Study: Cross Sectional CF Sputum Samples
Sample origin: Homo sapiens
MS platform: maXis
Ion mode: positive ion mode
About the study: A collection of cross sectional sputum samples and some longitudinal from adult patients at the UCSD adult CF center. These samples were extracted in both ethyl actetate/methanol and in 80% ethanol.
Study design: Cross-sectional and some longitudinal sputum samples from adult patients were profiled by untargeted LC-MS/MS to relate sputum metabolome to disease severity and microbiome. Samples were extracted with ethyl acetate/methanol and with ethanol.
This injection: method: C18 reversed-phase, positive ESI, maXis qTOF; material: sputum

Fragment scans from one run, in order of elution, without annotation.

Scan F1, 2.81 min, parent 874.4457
838.392 9
808.847 10
806.898 9
803.282 9
779.049 9
759.279 15
735.751 9
731.965 9
689.984 10
670.901 10
525.572 12
468.753 9
331.169 15
245.128 28
244.128 100
234.108 11
228.122 11
189.230 10
186.071 11
179.999 10
176.041 9
71.898 9

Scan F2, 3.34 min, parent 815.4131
815.418 100
796.343 13
717.962 15
713.240 16
708.322 21
679.356 16
650.254 20
555.246 14
472.729 19
408.197 16
393.680 19
369.988 15
362.247 15
323.173 14
250.122 15
245.092 13
244.095 13
212.144 16
195.110 14
153.098 14
127.091 14
86.096 16

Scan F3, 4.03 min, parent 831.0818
828.286 11
736.333 9
682.973 9
656.424 9
633.384 10
623.256 9
599.358 9
535.264 8
402.729 10
366.205 9
287.179 17
286.214 9
286.175 100
212.140 9
211.147 14
205.922 9
189.121 9
183.145 10
147.076 9
136.058 10
116.068 10
101.075 9

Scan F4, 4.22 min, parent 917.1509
907.508 38
762.908 55
725.203 43
724.101 42
710.784 35
708.925 52
622.792 47
615.330 43
614.830 49
591.103 37
540.575 50
461.221 41
445.921 37
430.235 37
401.210 46
353.130 39
293.102 38
274.086 84
247.110 43
204.087 100
184.062 50
172.104 55

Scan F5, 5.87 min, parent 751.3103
618.869 11
618.019 13
588.940 13
580.140 12
555.968 12
441.783 15
438.198 23
438.085 12
437.191 100
428.127 14
395.968 11
390.037 12
361.265 13
337.108 14
318.147 12
316.812 11
314.770 12
268.735 15
185.085 13
165.987 15
161.129 12
119.086 16

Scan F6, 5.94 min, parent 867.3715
719.428 9
668.632 9
623.898 9
455.156 10
454.166 17
453.164 100
453.035 9
439.199 8
438.190 11
380.997 11
324.744 8
286.002 8
272.184 10
265.107 9
260.826 8
221.087 9
173.128 9
135.903 13
135.005 8
132.989 8
120.990 10
120.078 8

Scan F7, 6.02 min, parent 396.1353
394.332 11
335.227 8
310.135 5
301.030 7
260.018 9
259.014 24
258.010 31
257.020 8
256.014 100
246.301 8
233.102 8
224.994 6
216.234 10
213.977 12
208.124 11
195.130 6
185.990 7
176.112 10
175.983 7
158.973 9
81.068 10

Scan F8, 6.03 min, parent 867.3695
728.655 4
680.714 5
656.102 4
476.097 5
456.165 5
455.171 31
454.172 38
453.166 100
452.823 5
452.193 6
451.690 5
451.217 4
440.997 5
438.271 5
438.186 4
437.189 10
345.000 5
338.101 5
309.225 5
306.985 5
301.866 7
189.049 6

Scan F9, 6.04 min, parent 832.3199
762.387 14
649.530 13
528.784 15
519.985 10
490.286 10
474.775 11
453.149 12
452.654 13
438.193 32
437.195 100
420.108 41
418.116 22
407.201 12
298.985 12
240.126 10
233.054 14
207.995 11
197.182 13
147.013 12
136.072 14
132.985 10
129.100 13

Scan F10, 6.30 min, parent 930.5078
901.936 10
865.149 12
860.157 12
565.254 12
551.832 12
519.958 13
517.308 17
517.188 11
516.305 100
491.943 10
457.230 30
437.189 22
405.082 12
350.078 11
339.290 11
317.024 14
295.127 12
222.817 11
205.058 13
183.154 15
133.086 14
104.107 14

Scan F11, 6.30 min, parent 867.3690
701.356 10
662.048 10
610.230 10
605.545 10
579.144 9
516.311 14
457.234 10
455.246 10
455.180 10
454.165 20
453.166 100
437.186 18
392.814 13
366.220 10
325.181 10
272.181 12
268.863 11
245.034 10
184.980 12
151.012 13
132.992 12
105.134 13

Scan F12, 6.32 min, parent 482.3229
464.296 12
399.790 9
384.778 15
374.010 9
350.104 9
346.109 8
338.302 9
332.256 10
317.949 9
316.677 8
313.963 14
244.831 7
241.956 13
234.130 9
197.095 11
195.197 9
185.088 12
184.075 100
173.037 12
166.033 11
112.988 13
104.114 12
